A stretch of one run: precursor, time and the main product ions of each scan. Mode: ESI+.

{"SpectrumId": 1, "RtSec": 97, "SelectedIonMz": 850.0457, "ms2": [[808.0034,1000],[775.2478,112],[559.0529,100],[648.2226,99],[372.0839,94],[677.2473,94],[116.8948,91],[223.0646,83],[499.7357,79],[623.8438,79],[752.6172,79],[770.3682,79],[809.0048,78],[507.0009,76],[560.9392,75],[128.1265,71],[850.0469,71],[347.9775,70],[448.8888,70],[494.0726,70],[578.6809,66],[561.0051,63]]}

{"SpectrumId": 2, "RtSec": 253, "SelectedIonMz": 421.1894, "ms2": [[189.0229,1000],[207.0327,555],[225.0436,388],[190.0249,188],[163.0073,136],[301.0782,135],[173.0451,131],[191.0584,130],[305.1051,112],[209.0320,103],[84.9622,101],[192.0363,95],[228.0324,95],[70.9809,94],[105.0709,88],[388.3472,86],[145.9998,84],[180.0027,83],[355.0211,82],[321.1596,78],[229.1021,77],[406.2717,76]]}

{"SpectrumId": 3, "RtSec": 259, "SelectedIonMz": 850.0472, "ms2": [[808.0034,1000],[515.5093,172],[331.2010,156],[391.3580,142],[808.9976,142],[227.1777,133],[349.9827,133],[808.1307,129],[598.8954,127],[253.1850,125],[372.7820,121],[602.1349,121],[155.0867,119],[661.2488,119],[311.1044,117],[447.0080,115],[234.0445,113],[176.0639,109],[664.7242,109],[476.0269,107],[213.0668,105],[601.9057,105]]}

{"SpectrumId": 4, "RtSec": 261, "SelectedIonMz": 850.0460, "ms2": [[808.0024,1000],[809.0088,398],[714.2360,203],[513.4710,154],[132.9939,143],[134.0321,139],[812.8655,131],[664.9601,129],[299.0946,120],[846.9431,118],[658.1344,116],[135.0001,114],[542.0843,114],[758.1735,114],[141.9261,112],[127.0532,110],[627.1897,110],[227.0247,102],[295.2497,102],[445.3956,102],[533.0554,102],[666.1653,102]]}

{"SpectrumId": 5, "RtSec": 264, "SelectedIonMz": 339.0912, "ms2": [[207.0329,1000],[189.0226,749],[225.0432,310],[202.0136,210],[165.9929,199],[145.0334,188],[190.0260,165],[166.9956,140],[163.0071,122],[154.0265,118],[223.1001,117],[152.0027,115],[148.9935,111],[191.0266,111],[105.0382,109],[105.0718,109],[181.0149,109],[84.9567,106],[184.0073,102],[197.0520,100],[243.0513,100],[204.1496,95]]}

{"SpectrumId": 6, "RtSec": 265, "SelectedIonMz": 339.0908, "ms2": [[189.0224,1000],[207.0329,538],[225.0426,418],[147.9815,205],[190.0311,184],[165.9920,178],[208.0349,171],[163.0055,144],[175.1208,123],[266.0826,114],[144.9615,112],[179.9732,112],[115.0792,106],[206.9853,103],[144.9947,96],[210.1345,96],[216.1857,96],[170.0442,94],[179.9412,93],[196.0930,93],[197.0127,88],[198.0045,88]]}

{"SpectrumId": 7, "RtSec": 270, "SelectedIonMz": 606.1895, "ms2": [[246.0434,1000],[417.1133,914],[228.0347,625],[264.0536,500],[418.1143,231],[247.0492,221],[265.0565,180],[229.0337,123],[326.0080,95],[124.0815,70],[249.0203,69],[189.0142,65],[199.1951,65],[273.1786,65],[416.0863,65],[417.1703,64],[416.1457,63],[170.8642,61],[419.1086,60],[187.0661,58],[185.0731,56],[232.9269,56]]}

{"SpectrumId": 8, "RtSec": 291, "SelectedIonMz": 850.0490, "ms2": [[807.9984,1000],[809.0081,206],[295.1094,134],[151.0141,132],[620.0606,132],[656.1210,130],[736.9547,130],[297.0454,128],[417.9539,123],[500.1975,121],[250.0222,119],[808.0916,119],[302.0513,117],[602.0028,115],[241.1164,113],[247.0231,113],[363.1839,113],[239.0865,111],[642.1930,111],[271.0964,109],[672.0472,109],[725.5586,109]]}

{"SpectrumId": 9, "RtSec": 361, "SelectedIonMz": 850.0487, "ms2": [[437.1975,1000],[808.0022,773],[438.2053,215],[120.0972,140],[620.9766,117],[132.9892,107],[579.0708,105],[415.2204,104],[438.2471,100],[514.0250,95],[272.1250,94],[298.2732,94],[176.0585,90],[336.2667,90],[511.1176,90],[239.1111,89],[482.2575,89],[485.7693,87],[511.1940,87],[850.0458,87],[439.2066,85],[459.0660,85]]}

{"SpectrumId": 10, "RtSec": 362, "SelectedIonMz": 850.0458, "ms2": [[437.1935,1000],[807.9971,302],[438.1949,292],[661.6027,81],[415.2194,79],[809.0027,77],[437.2641,73],[360.1933,68],[675.9639,66],[162.0602,61],[552.8089,60],[635.0743,59],[568.2454,57],[477.0374,56],[140.0636,55],[147.0140,53],[663.3710,53],[319.2952,52],[245.0368,51],[426.9258,51],[435.3750,51],[383.2903,49]]}

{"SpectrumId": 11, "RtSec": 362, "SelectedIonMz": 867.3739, "ms2": [[453.1683,1000],[454.1741,546],[437.1935,492],[452.7205,158],[438.2010,153],[455.1699,141],[467.0908,130],[623.0536,130],[120.9658,126],[426.9505,126],[453.2874,124],[415.1988,120],[454.7869,118],[649.8016,118],[323.1108,116],[456.8835,113],[261.0512,111],[357.2002,109],[391.1882,107],[607.9872,107],[158.0865,105],[680.8256,105]]}

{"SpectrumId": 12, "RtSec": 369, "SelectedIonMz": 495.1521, "ms2": [[437.1917,1000],[184.0749,659],[437.2632,171],[438.2016,168],[304.0479,152],[234.0507,145],[251.1643,145],[83.0636,141],[193.1230,133],[138.9600,130],[267.0626,120],[361.0199,120],[217.0486,118],[277.0826,116],[303.1300,116],[222.0974,112],[316.9976,107],[439.2035,105],[375.1653,103],[104.1081,101],[119.0798,99],[147.1211,99]]}

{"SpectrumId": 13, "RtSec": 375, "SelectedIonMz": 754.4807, "ms2": [[437.1922,1000],[184.0738,307],[438.1962,245],[711.9495,217],[400.8281,146],[398.9915,113],[337.2732,109],[632.0167,101],[85.1196,99],[246.0116,97],[496.2612,97],[551.3560,93],[579.0479,90],[748.0199,88],[441.1425,86],[526.0828,86],[279.1212,85],[411.0974,85],[184.1654,81],[359.0810,81],[449.8908,81],[476.0868,81]]}

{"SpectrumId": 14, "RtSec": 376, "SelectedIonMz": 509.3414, "ms2": [[184.0741,1000],[177.0462,188],[162.0449,137],[186.0803,137],[112.1151,135],[417.2551,133],[185.1379,131],[279.2142,118],[409.4104,118],[341.1321,114],[124.9976,112],[185.0703,112],[303.0434,112],[309.2344,108],[336.8316,104],[386.8946,104],[335.0463,102],[256.9817,97],[431.0428,97],[471.0385,97],[266.2445,95],[304.7101,95]]}

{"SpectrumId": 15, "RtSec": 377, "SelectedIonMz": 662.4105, "ms2": [[162.0775,1000],[97.1056,169],[219.1536,158],[230.0144,156],[306.1312,148],[324.1336,146],[84.0485,137],[120.0819,137],[134.0987,137],[187.0145,131],[151.1534,125],[102.0626,124],[408.3103,124],[511.2748,122],[561.1032,122],[99.0447,120],[524.3747,120],[551.3284,120],[135.0095,118],[327.1289,118],[438.2292,116],[114.0621,112]]}

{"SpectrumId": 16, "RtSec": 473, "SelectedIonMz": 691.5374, "ms2": [[550.5183,1000],[184.0781,261],[551.5233,223],[552.5228,205],[229.1077,176],[172.1371,173],[323.1571,170],[591.2472,170],[549.4905,165],[167.9799,152],[520.1450,152],[547.4002,152],[261.1217,149],[340.3248,149],[603.5346,149],[227.1381,144],[283.2813,141],[266.2801,136],[417.2953,136],[426.3097,133],[455.9956,130],[542.0508,130]]}

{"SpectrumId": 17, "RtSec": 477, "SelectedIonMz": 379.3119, "ms2": [[379.3123,1000],[182.0850,249],[82.0646,76],[102.9460,74],[336.1897,70],[181.0841,67],[175.1495,63],[375.1415,63],[105.0686,62],[195.0953,62],[176.0688,61],[232.0732,61],[271.1582,61],[107.0832,57],[212.1533,56],[172.0797,54],[243.0460,53],[269.2368,53],[184.9782,51],[183.0852,50],[198.0770,50],[359.3333,47]]}

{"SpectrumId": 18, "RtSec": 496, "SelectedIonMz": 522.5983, "ms2": [[522.5978,1000],[520.2585,209],[348.2953,161],[471.0681,159],[111.1173,156],[322.3567,135],[184.0735,130],[506.3951,122],[151.0993,117],[367.1450,117],[364.0701,115],[123.1177,113],[190.1041,113],[441.0418,113],[383.3519,111],[154.1001,109],[213.1387,109],[456.4027,109],[520.4753,107],[276.1659,104],[384.0528,104],[309.1081,102]]}

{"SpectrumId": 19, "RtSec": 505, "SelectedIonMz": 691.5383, "ms2": [[184.0748,1000],[550.5198,959],[551.5233,314],[552.5339,307],[549.5020,153],[185.0782,131],[553.5353,131],[291.1476,121],[81.0718,114],[284.2592,112],[219.2104,110],[263.8464,110],[284.3053,110],[159.0276,105],[565.3725,105],[537.4096,103],[572.2755,101],[95.0847,99],[683.4265,99],[267.2380,98],[309.3008,98],[380.7453,98]]}

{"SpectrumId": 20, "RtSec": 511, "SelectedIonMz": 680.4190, "ms2": [[184.0733,1000],[538.4935,944],[537.4891,759],[677.4061,534],[680.4166,482],[264.2651,410],[614.3948,344],[151.0994,323],[235.0246,323],[496.2608,318],[349.2050,303],[414.3845,303],[119.0840,298],[282.2829,298],[245.8961,287],[254.0517,277],[73.8941,272],[370.1834,272],[429.0826,272],[493.4219,272],[266.1989,267],[495.2586,267]]}

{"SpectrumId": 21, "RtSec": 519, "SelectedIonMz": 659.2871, "ms2": [[659.2861,1000],[265.2787,197],[439.2073,182],[583.2646,155],[126.0600,141],[582.2415,126],[634.7983,120],[259.2043,113],[121.1078,111],[204.0813,107],[300.2846,107],[331.7433,107],[639.3180,103],[495.2675,101],[325.1685,99],[420.7663,99],[204.1123,98],[305.9884,98],[184.0706,96],[184.8864,92],[279.2274,92],[299.1833,92]]}

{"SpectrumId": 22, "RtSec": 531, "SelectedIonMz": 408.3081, "ms2": [[184.0751,1000],[264.2699,616],[124.9998,381],[195.0934,287],[93.0777,185],[247.2385,185],[405.3828,179],[333.3311,176],[139.1170,173],[180.9584,173],[105.0686,170],[135.0002,170],[268.9728,164],[166.0651,158],[264.1693,155],[178.1191,152],[251.1957,150],[228.0108,147],[255.1271,147],[363.3123,147],[192.1352,144],[214.1298,144]]}

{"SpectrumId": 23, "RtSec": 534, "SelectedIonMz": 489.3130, "ms2": [[489.3134,1000],[201.0567,206],[162.0424,116],[224.1343,116],[363.1723,114],[405.8747,114],[266.1895,110],[474.9946,108],[486.5888,106],[448.2355,104],[343.2724,100],[369.3352,100],[200.1304,99],[327.2798,89],[349.2686,89],[257.9929,87],[285.2421,87],[431.2866,87],[202.1010,85],[222.1418,83],[264.2632,83],[413.3255,81]]}

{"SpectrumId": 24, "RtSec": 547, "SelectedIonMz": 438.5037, "ms2": [[438.4988,1000],[436.3967,139],[140.0706,131],[272.2101,129],[87.9769,127],[169.1173,125],[203.0430,125],[199.0014,121],[274.1255,121],[151.9682,117],[132.0965,111],[153.0582,111],[270.3210,111],[175.0338,109],[377.2005,104],[93.0449,102],[98.9833,96],[322.8285,92],[242.2411,88],[397.2662,88],[110.1056,86],[340.3248,86]]}

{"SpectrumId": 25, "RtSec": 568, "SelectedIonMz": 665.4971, "ms2": [[665.4901,1000],[264.2672,329],[522.4841,309],[495.2661,292],[524.5132,235],[184.0735,228],[523.4746,191],[496.2726,182],[503.4978,167],[552.3473,158],[243.2164,156],[278.2946,156],[624.5588,156],[207.2109,149],[486.3996,149],[502.5081,145],[115.0768,143],[126.0554,143],[241.1968,138],[606.3111,138],[313.2812,136],[524.6314,134]]}

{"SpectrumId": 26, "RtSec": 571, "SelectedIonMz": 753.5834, "ms2": [[184.0735,1000],[753.5881,246],[695.4563,140],[337.2656,120],[361.2784,113],[697.4836,107],[291.2209,99],[573.4827,95],[697.4708,95],[186.1251,88],[725.5541,88],[750.5724,86],[666.5585,85],[613.5477,83],[185.0836,81],[221.0969,80],[544.1350,80],[505.3223,76],[613.4638,76],[164.0110,75],[715.2862,75],[117.0892,73]]}

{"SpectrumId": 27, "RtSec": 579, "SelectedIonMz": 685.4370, "ms2": [[685.4347,1000],[339.2901,221],[184.0730,210],[609.3977,192],[135.1156,183],[164.0119,183],[264.2694,173],[386.2378,165],[142.1177,162],[223.0937,162],[181.1001,160],[564.3800,160],[311.2650,157],[217.1188,146],[460.4123,146],[448.3530,141],[151.1459,138],[483.3882,138],[683.4313,136],[614.4147,133],[674.6666,133],[619.4559,130]]}

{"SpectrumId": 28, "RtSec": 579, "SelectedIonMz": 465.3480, "ms2": [[377.2988,1000],[405.2907,655],[406.2919,371],[378.2994,368],[423.3062,342],[326.3033,304],[394.3513,203],[386.6716,200],[240.2679,191],[135.1341,180],[450.3335,171],[194.1629,168],[136.9077,159],[242.2842,156],[463.3986,156],[214.1792,154],[261.2277,154],[280.3154,154],[182.0859,151],[354.3615,151],[308.3326,148],[198.1274,142]]}

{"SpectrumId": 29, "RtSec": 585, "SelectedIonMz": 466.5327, "ms2": [[466.5378,1000],[464.4149,350],[377.2946,258],[242.2811,253],[266.2508,157],[318.2337,157],[98.0598,154],[405.2898,152],[257.9640,150],[156.0459,145],[294.3138,145],[235.0918,143],[379.3112,141],[394.3355,136],[197.8812,134],[426.3752,134],[248.2459,131],[338.1534,129],[403.9543,127],[111.0273,124],[270.1640,124],[326.3093,122]]}

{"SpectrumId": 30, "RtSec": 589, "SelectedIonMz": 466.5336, "ms2": [[466.5357,1000],[464.4182,177],[426.2984,159],[242.2811,139],[422.4763,118],[239.1199,109],[105.0686,92],[278.2847,92],[138.1012,88],[216.9576,86],[184.0763,85],[426.3340,82],[240.2710,79],[372.4243,79],[133.0807,76],[188.0732,73],[240.2063,71],[405.8382,71],[114.9383,68],[187.1447,65],[265.0908,65],[408.2887,65]]}

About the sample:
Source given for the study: Homo sapiens
Instrument: maXis
Preparation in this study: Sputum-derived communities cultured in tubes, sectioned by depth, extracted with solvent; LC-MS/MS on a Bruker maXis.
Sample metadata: treatment: tobramycin; material: sputum culture section
Study: 3D WinCF Tubes
